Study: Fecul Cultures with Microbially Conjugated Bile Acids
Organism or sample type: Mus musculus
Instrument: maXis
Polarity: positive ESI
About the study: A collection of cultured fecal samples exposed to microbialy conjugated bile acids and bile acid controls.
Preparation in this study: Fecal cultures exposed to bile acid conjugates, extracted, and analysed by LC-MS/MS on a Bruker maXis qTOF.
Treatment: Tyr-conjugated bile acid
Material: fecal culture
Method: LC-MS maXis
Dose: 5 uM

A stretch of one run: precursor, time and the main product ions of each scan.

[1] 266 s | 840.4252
136.0746 63
159.0909 128
229.1531 989
230.1559 153
245.1197 56
263.1419 66
322.1533 254
328.2228 77
350.1486 681
351.1479 141
426.1970 71
485.2202 50
513.2117 999
514.2099 341
584.2838 133
612.2776 527
613.2848 71
840.4216 92

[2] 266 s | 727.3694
147.0761 40
183.1443 77
185.1274 75
200.1382 39
211.1377 49
229.1551 73
233.1272 41
261.1280 27
279.1323 999
280.1346 251
281.1368 31
295.1444 28
298.2144 91
401.2282 39
442.1910 48
539.2483 123
540.2622 68
707.3694 29

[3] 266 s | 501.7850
86.0940 72
120.0796 97
136.0758 413
155.0774 230
185.1628 748
213.1570 416
214.1649 84
217.1324 494
229.1521 999
230.1577 88
233.1277 97
245.1265 315
261.1157 114
286.1737 245
287.1776 94
383.2269 508
384.2321 111
399.1967 247

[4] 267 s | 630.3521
187.1053 119
215.1010 47
229.1524 999
230.1554 119

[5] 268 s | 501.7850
86.0954 76
136.0738 248
155.0788 157
183.1490 68
185.1638 493
213.1572 286
217.1299 228
229.1531 999
230.1572 85
233.1291 114
245.1254 172
261.1216 92
286.1757 180
376.2211 55
383.2262 347
384.2262 63
399.2010 146
408.1831 77

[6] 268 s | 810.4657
166.0802 28
187.1037 26
188.0756 28
200.1380 50
203.1025 28
215.1387 29
229.1507 151
230.1107 31
244.1258 69
263.1313 38
342.2359 35
360.1871 999
361.1898 201
438.1942 26
459.2707 36
462.2246 27
545.2568 32
636.3494 27

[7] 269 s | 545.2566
136.0622 100
155.0672 111
173.1125 610
201.1045 931
202.1072 116
217.1122 123
229.1333 995
230.1348 138
235.1222 93
245.1056 185
263.1147 75
286.1499 235
300.1634 453
301.1653 89
383.1940 999
384.1967 224
399.1620 147
463.2135 92

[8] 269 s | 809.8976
166.0673 40
169.1220 52
173.1094 45
229.1336 110
263.1155 69
264.1209 73
294.1561 47
301.2050 53
360.1593 999
361.1640 400
362.1637 95
392.1426 39
458.2352 45
459.2242 100
567.2665 53
630.8207 57
775.3132 43
809.8885 41

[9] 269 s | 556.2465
132.0923 47
136.0600 71
173.1124 999
174.1186 59
201.1065 844
202.1053 62
205.0945 43
229.1394 185
235.1199 87
245.1053 84
286.1523 88
300.1620 386
301.1656 65
353.2169 40
383.1970 182
384.1957 99
405.1676 53
463.2162 60

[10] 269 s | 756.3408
229.1340 999
230.1384 137
231.1377 76
263.1194 113
264.1132 60
302.1306 78
338.1096 81
360.1550 122
367.1955 69
409.1779 68
437.1692 255
438.1696 139
550.2444 295
551.2443 121
607.2521 71
608.2572 82
686.3339 69
756.3363 213

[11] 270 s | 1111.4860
143.1376 48
207.1032 67
214.0013 49
229.1415 83
276.0976 63
316.1623 67
328.1945 67
334.0338 60
344.1084 51
466.0144 53
473.2694 54
583.2548 53
659.3348 57
791.3574 52
921.7328 61
1067.1744 55
1084.1022 64
1111.4911 999

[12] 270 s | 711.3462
159.0988 52
187.0936 83
227.0832 174
230.0919 61
231.1512 59
247.1096 56
318.1715 60
323.1448 51
344.1497 999
345.1555 159
392.1612 107
397.2095 122
496.2666 188
508.2667 65
583.2814 81
639.2833 52
640.3148 122
641.3165 57

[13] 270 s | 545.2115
136.0522 86
155.0551 102
173.0980 615
201.0889 834
202.0901 105
217.0953 94
229.1153 977
230.1174 146
235.1049 84
245.0863 186
286.1262 238
300.1399 639
301.1426 76
383.1633 999
384.1655 214
399.1335 167
463.1734 96
530.2082 85

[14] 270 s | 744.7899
169.1056 76
197.0926 35
229.1162 999
230.1187 133
310.1593 41
338.0798 105
409.1399 148
410.1414 35
437.1293 465
438.1300 124
522.2075 47
526.7300 39
530.2114 67
550.1941 285
551.1978 80
607.2061 153
686.2843 81
687.2914 31

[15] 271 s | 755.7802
197.0970 80
229.1136 999
230.1191 114
295.0918 74
302.0915 62
310.1586 77
338.0757 136
360.1269 131
437.1248 369
438.1357 97
530.2079 117
550.1919 252
551.1880 108
607.2004 129
608.2111 82
686.2775 74
687.2881 61
755.7748 196

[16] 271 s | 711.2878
159.0860 184
187.0756 364
211.1129 159
231.1301 247
245.0674 132
295.0895 149
323.1133 171
344.1222 999
345.1320 127
392.1280 463
393.1275 163
410.1284 165
496.2256 151
543.2238 130
583.2225 218
639.2448 290
640.2646 814
641.2672 280

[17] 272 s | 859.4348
215.1232 265
229.1332 215
230.0923 160
231.1527 421
244.1133 150
258.0864 206
322.1172 352
324.2014 153
421.1675 193
437.1654 284
441.2722 455
454.1961 366
496.2718 868
550.2406 246
567.2626 420
624.2843 278
647.2577 386
859.4279 999

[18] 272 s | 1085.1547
205.0537 324
213.1107 333
304.1016 452
427.2321 529
453.1722 757
508.2071 442
627.2927 429
631.2907 374
734.3032 538
906.3660 516
969.5040 397
993.2394 347
1035.5217 365
1053.1372 497
1081.7053 392
1082.9132 470
1083.4293 438
1085.1429 999

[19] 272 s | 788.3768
132.0919 42
187.1255 172
188.1287 87
215.1205 162
229.1338 999
230.1371 232
316.1535 58
342.2103 42
431.1817 65
439.2526 104
440.2538 57
512.2279 83
530.2511 111
583.2700 44
659.2708 41
674.2977 42
785.8182 42
788.3712 195

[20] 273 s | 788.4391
187.1436 223
188.1463 22
215.1383 146
216.1401 34
229.1537 999
230.1551 135
316.1909 26
431.2100 59
439.2895 48
530.2809 58
531.2853 20
788.4421 42

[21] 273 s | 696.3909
200.1376 291
201.1390 30
227.1013 39
228.1318 204
229.1369 29
245.1107 999
246.1148 112
267.1472 33
295.1454 41
308.1934 49
342.1750 53
394.2127 27
427.2722 46
455.2594 63
472.2930 28
583.3194 185
584.3214 67
638.3433 36

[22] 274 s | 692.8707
200.1382 308
201.1419 45
228.1341 133
229.1488 37
245.1116 999
246.1158 73
267.1477 45
295.1411 78
314.1802 38
342.1778 100
355.1595 67
373.1664 40
394.2065 38
455.2605 59
465.2496 38
583.3208 213
584.3248 72
638.3438 39

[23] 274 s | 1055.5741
244.1223 49
245.1124 999
246.1163 200
322.1402 82
324.1392 69
373.1667 156
583.3171 180
647.2979 82
827.4284 280
828.4189 198
865.4733 49
904.4560 74
905.4640 74
926.4922 45
972.6610 46
1043.5791 45
1044.1007 59
1044.5719 49

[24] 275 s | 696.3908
200.1373 270
201.1410 36
228.1311 160
229.1327 26
245.1112 999
246.1146 112
247.1195 24
314.1831 20
342.1795 50
414.2208 22
455.2616 71
472.2891 37
486.2690 21
583.3232 242
584.3235 75
585.3273 30
638.3486 34
682.3914 32

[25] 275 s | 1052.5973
245.1118 999
246.1151 108
322.1458 63
323.1466 33
373.1689 126
374.1749 38
486.2506 45
583.3187 66
647.2918 59
709.3616 50
827.4263 394
828.4293 216
829.4451 71
926.5016 40
927.4837 62
1043.5874 77
1044.0848 61
1044.5854 43

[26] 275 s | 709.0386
159.1167 73
175.1066 273
183.1110 137
200.1367 999
201.1386 259
228.1347 348
229.1411 171
230.1134 72
245.1116 420
246.1173 72
296.1989 109
306.1446 264
307.1449 86
583.3268 119
631.3246 158
633.3220 130
638.3440 83
682.3915 84

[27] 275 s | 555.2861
120.0800 999
217.1319 121
219.1479 463
223.1064 973
224.1097 89
227.1017 231
228.1043 69
245.1310 114
247.1463 229
298.1746 63
316.1648 105
318.1799 114
326.1696 390
327.1703 63
471.2208 277
472.2263 72
473.2398 64
548.2706 145

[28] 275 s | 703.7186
120.0852 56
169.1308 56
175.1073 116
183.1104 67
199.1429 63
200.1371 705
201.1355 66
203.1030 91
228.1326 331
229.1440 52
245.1127 999
246.1092 71
314.1877 51
325.1962 58
472.2820 60
583.3199 228
584.3308 71
631.3143 75

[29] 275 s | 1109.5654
326.1698 78
471.2245 59
548.2696 779
549.2789 270
562.3137 130
563.2983 53
570.2879 98
788.3962 116
792.3926 670
793.3972 250
863.4222 143
864.4367 80
887.4625 218
888.4528 85
889.4805 61
1034.5402 77
1035.5171 58
1109.5638 999

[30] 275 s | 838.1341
245.1132 999
246.1145 114
247.1212 41
342.1853 76
356.1436 51
373.1756 34
395.2586 36
453.2455 44
583.3229 197
584.3253 92
624.3768 88
635.3587 53
636.3487 47
638.3403 39
653.3667 240
654.3669 50
827.4203 62
828.4216 40

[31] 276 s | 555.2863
120.0788 999
121.0829 130
199.1081 60
217.1314 113
219.1470 262
220.1504 56
223.1053 824
224.1090 139
227.0998 325
245.1253 179
247.1432 303
316.1637 105
318.1781 66
326.1674 242
445.2385 56
471.2216 203
472.2261 77
473.2340 89

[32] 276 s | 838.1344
231.1723 28
245.1115 999
246.1151 94
308.1978 24
373.1633 22
453.2470 42
455.2673 25
475.2148 31
583.3220 148
584.3223 41
624.3593 31
635.3567 24
638.3435 29
653.3557 160
654.3578 46
655.3597 34
827.4374 60
834.4627 25

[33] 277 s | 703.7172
175.1039 97
200.1368 750
201.1407 107
211.0967 60
223.1407 60
228.1306 336
229.1557 104
245.1102 999
246.1138 120
306.1487 83
308.1910 100
314.1827 64
325.1906 114
342.1724 80
425.2064 97
456.2658 64
566.3236 62
583.3148 267

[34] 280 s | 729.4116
200.1374 532
218.1299 81
227.1009 332
228.1323 546
229.1230 128
229.1530 154
247.1243 84
263.1322 85
342.1745 171
344.1777 999
345.1814 141
346.1813 90
455.2537 113
456.2697 104
472.2344 89
472.2891 82
583.3259 502
584.3165 209

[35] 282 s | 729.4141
200.1381 696
201.1195 56
201.1410 74
227.1017 305
228.1030 127
228.1331 411
229.1331 74
230.1213 87
247.1292 94
314.1884 123
342.1796 80
344.1815 999
345.1800 175
455.2684 88
467.2748 85
472.2443 61
583.3251 471
584.3283 141

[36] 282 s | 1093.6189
144.0631 30
326.1651 29
344.1807 999
345.1783 184
346.2055 32
472.2334 164
473.2399 30
535.3239 44
585.3149 38
586.3304 34
865.4965 43
866.4830 64
926.5012 554
927.4991 180
928.5234 78
929.5284 35
1025.5667 41
1049.1411 31

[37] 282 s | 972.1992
175.1068 100
226.1169 110
322.1413 351
323.1425 78
324.1395 163
395.2766 106
453.2441 86
540.2842 76
583.3276 203
636.3591 94
647.3130 238
648.3068 149
653.3622 999
654.3710 235
655.3538 122
725.4200 110
809.4225 86
834.4708 77

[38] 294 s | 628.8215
120.0781 805
217.1338 102
219.1444 96
223.1059 999
224.1057 165
227.1002 270
247.1360 227
267.1469 380
268.1536 126
295.1428 386
296.1474 145
326.1729 387
394.2144 171
465.2414 177
471.2165 182
548.2641 363
549.2697 94
562.3040 108

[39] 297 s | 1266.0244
245.1119 999
246.1141 161
247.1094 83
308.1964 96
365.2033 55
373.1637 91
395.2533 90
455.2585 65
583.3121 102
585.3490 65
827.4146 276
828.4230 165
829.3909 71
829.4372 67
926.4984 66
1072.5980 60
1165.2697 64
1266.0096 147

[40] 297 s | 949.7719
159.1059 54
212.1023 52
227.0969 50
245.1105 999
246.1124 184
251.1298 54
300.2019 57
314.1997 55
456.2711 89
463.2653 52
541.2457 52
583.3188 98
584.3273 104
638.3564 57
707.3788 50
772.3226 62
827.4349 116
828.4285 52

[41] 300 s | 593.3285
120.0813 55
137.0598 58
167.1044 57
198.1145 65
233.0178 55
254.1536 62
267.1615 84
278.9403 56
310.1301 58
356.2699 56
593.3289 999

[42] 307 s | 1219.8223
335.2364 33
353.2461 220
354.2485 59
371.2563 115
372.2605 31
389.2670 563
390.2709 139
391.2729 23
407.2776 70
795.5408 98
796.5457 45
813.5495 999
814.5538 531
815.5566 143
816.5555 23

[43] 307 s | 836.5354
353.2449 32
354.2507 26
371.2565 25
389.2679 27
390.2709 24
429.2592 999
430.2625 303
431.2645 43
447.2697 269
448.2736 75
836.5371 33

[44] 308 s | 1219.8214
335.2349 29
353.2452 229
354.2487 61
371.2560 115
372.2602 33
389.2662 586
390.2697 142
391.2721 24
407.2766 86
795.5380 96
796.5419 48
813.5484 999
814.5515 536
815.5550 144
816.5576 20

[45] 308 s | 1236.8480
353.2439 54
371.2549 22
389.2655 111
390.2691 36
407.2753 43
424.3021 999
425.3055 273
426.3088 42
429.2576 27
813.5464 345
814.5501 187
815.5551 46
830.5722 348
831.5762 187
832.5793 51
835.5281 103

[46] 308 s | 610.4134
245.1520 97
246.1567 26
253.1571 37
271.1685 154
272.1721 53
297.1837 26
317.2259 53
335.2355 256
336.2397 60
353.2463 999
354.2494 317
355.2540 31
371.2566 468
372.2607 119
389.2679 603
390.2697 171
391.2747 28
407.2790 36

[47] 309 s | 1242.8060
389.2710 40
390.2718 40
424.3040 286
425.3080 206
426.3105 69
429.2598 453
430.2620 121
447.2715 99
813.5534 29
814.5515 64
815.5605 59
816.5621 26
831.5809 61
832.5850 58
835.5315 999
836.5362 557
837.5376 196
838.5463 38

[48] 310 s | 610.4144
205.0447 58
245.1474 238
271.1670 330
272.1672 92
281.1263 52
312.2068 56
317.2308 95
325.2547 60
335.2351 376
336.2379 99
353.2473 999
354.2462 294
355.2570 69
371.2548 679
372.2553 115
389.2684 764
390.2703 188
407.2843 172

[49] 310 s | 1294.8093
424.3029 74
425.3060 47
429.2596 142
430.2580 35
447.2727 28
482.2609 27
487.2173 40
830.5724 70
831.5734 55
835.5309 999
836.5342 592
837.5387 138
838.5423 27
888.5300 107
889.5409 56
890.5369 69
891.5289 22
893.4912 111

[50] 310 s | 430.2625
111.0798 150
133.0619 135
161.0853 122
167.0671 139
175.0269 122
178.1306 126
199.1507 251
227.1432 137
261.1606 135
337.2442 124
353.2291 156
372.2634 137
430.2600 999

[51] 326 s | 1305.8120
431.2725 114
432.2859 30
489.2286 377
490.2383 114
491.2348 176
839.5640 519
840.5613 474
841.5694 187
842.5722 71
861.5350 55
862.5370 41
894.5790 43
895.5801 43
897.5181 999
898.5256 447
899.5204 515
900.5297 186
901.5198 41

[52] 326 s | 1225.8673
355.2594 132
356.2624 30
373.2702 491
374.2735 128
391.2811 62
781.5559 30
799.5690 129
800.5736 70
817.5810 999
818.5842 519
819.5876 146
820.5906 23

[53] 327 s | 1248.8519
373.2728 85
374.2743 65
426.3185 236
427.3235 212
428.3262 88
431.2760 401
432.2793 135
817.5833 129
818.5865 284
819.5884 211
820.5911 91
834.6074 52
835.6099 143
836.6170 113
837.6162 39
839.5636 999
840.5659 604
841.5692 170

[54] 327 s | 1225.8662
355.2608 132
356.2632 35
373.2715 485
374.2748 123
391.2822 62
781.5591 28
799.5693 123
800.5721 70
817.5797 999
818.5831 536
819.5859 141
820.5895 22

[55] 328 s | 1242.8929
355.2598 48
373.2713 137
374.2755 28
391.2810 29
426.3192 898
427.3229 234
428.3253 37
431.2739 27
799.5665 42
800.5665 23
817.5798 999
818.5831 537
819.5858 154
820.5873 26
834.6053 556
835.6073 289
836.6118 77
839.5611 84

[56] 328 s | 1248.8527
355.2594 34
373.2741 66
374.2740 42
426.3194 247
427.3221 213
428.3238 85
431.2742 441
432.2740 98
817.5783 123
818.5831 256
819.5836 212
820.5834 69
834.6055 60
835.6106 107
836.6089 108
839.5599 999
840.5649 533
841.5698 175

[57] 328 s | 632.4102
223.0922 56
245.1537 35
337.2469 41
355.2605 999
356.2653 220
373.2713 345
374.2735 127
375.2764 25
428.7731 26
431.2746 94
437.2697 36
447.2337 23
465.2480 99
466.2614 23
623.9076 25

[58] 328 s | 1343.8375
431.2834 37
432.2729 26
839.5613 999
840.5633 494
841.5649 201
842.5566 24

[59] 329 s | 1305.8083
431.2748 92
489.2356 448
490.2352 153
491.2343 148
492.2379 60
839.5665 480
840.5764 367
841.5724 186
842.5728 36
861.5393 89
862.5475 39
894.5681 47
895.5727 38
897.5231 999
898.5240 441
899.5216 363
900.5292 123
901.5056 34

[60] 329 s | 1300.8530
431.2669 97
432.2800 63
483.3368 21
484.2754 51
489.2320 117
839.5556 999
840.5590 509
841.5698 209
856.5349 21
861.5413 35
892.5643 62
895.5646 22
897.5111 178
898.5165 42
1168.1766 27

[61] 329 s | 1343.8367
169.0793 26
431.2786 69
432.2798 60
711.2953 26
839.5667 999
840.5676 422
841.5757 147
842.5892 64
866.5399 27
937.5775 30
938.5629 38
1081.4310 29
1249.7905 27
1341.1555 45

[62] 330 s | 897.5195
115.0708 39
181.0992 35
303.1026 35
311.1939 40
341.1557 41
346.2019 35
431.2759 191
432.2802 129
433.2697 42
487.2143 38
489.2350 999
489.3652 34
490.2366 134
491.2280 193
492.2310 67
558.1473 35
861.5480 35
889.4349 46

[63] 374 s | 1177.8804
339.2657 25
357.2755 806
358.2793 197
359.2822 25
375.2859 412
376.2902 104
393.2965 58
767.5789 89
768.5818 51
785.5901 999
786.5934 557
787.5975 138
788.5998 21

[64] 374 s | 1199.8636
415.2780 999
416.2816 279
417.2823 34
433.2880 136
434.2932 39
807.5672 969
808.5706 548
809.5750 136

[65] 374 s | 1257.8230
357.2682 30
473.2340 999
474.2367 270
475.2349 353
476.2494 43
482.1765 25
807.5873 24
808.5726 52
808.6336 30
830.5493 36
865.5297 190
866.5185 76
866.5638 86
867.5235 64
868.5304 106

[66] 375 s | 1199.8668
415.2804 999
416.2831 249
417.2877 36
433.2906 160
434.2951 36
807.5752 939
808.5790 506
809.5834 121

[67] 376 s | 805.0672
357.2772 84
375.2863 24
410.3232 45
415.2790 999
416.2827 194
433.2887 138
608.4146 36
608.9186 31

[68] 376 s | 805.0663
357.2761 74
358.2776 21
375.2876 20
410.3239 51
415.2784 999
416.2823 165
433.2884 152
434.2924 38
608.4169 35
608.9192 25

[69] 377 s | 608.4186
157.0849 40
161.1299 26
176.1495 27
201.1103 38
217.2000 26
222.1666 24
229.1951 28
339.2684 87
357.2765 999
358.2797 270
359.2763 29
403.7595 37
421.2713 51
431.2427 70
449.2514 180
450.2559 26
467.2649 114
608.4253 65

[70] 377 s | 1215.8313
431.2555 372
432.2573 115
823.5386 999
824.5435 422
825.5435 180

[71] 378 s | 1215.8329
431.2494 339
432.2542 46
433.2580 42
821.5319 37
823.5346 999
824.5400 590
825.5387 127
826.5458 37
827.5510 22
1215.8297 30

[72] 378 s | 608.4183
164.0792 41
175.1489 34
183.0975 33
215.1812 51
235.1321 33
275.2023 59
339.2672 66
357.2754 999
358.2297 40
358.2779 233
412.7849 51
431.2470 59
447.2292 49
449.2487 104
450.2510 53
467.2681 37
599.4269 55
608.4189 39

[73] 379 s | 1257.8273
471.2195 80
472.2209 29
473.2373 999
474.2408 280
475.2364 317
476.2391 73
829.5509 33
863.5120 31
865.5286 193
866.5259 108
867.5233 74
868.5278 42

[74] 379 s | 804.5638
184.0781 22
357.2809 69
358.2821 21
373.2729 30
374.2725 42
375.2899 23
408.3065 60
409.3159 45
410.3235 74
411.1998 29
413.2650 999
414.2700 225
415.1921 33
415.2821 966
416.2877 165
433.2910 225
434.2921 28
608.4420 36
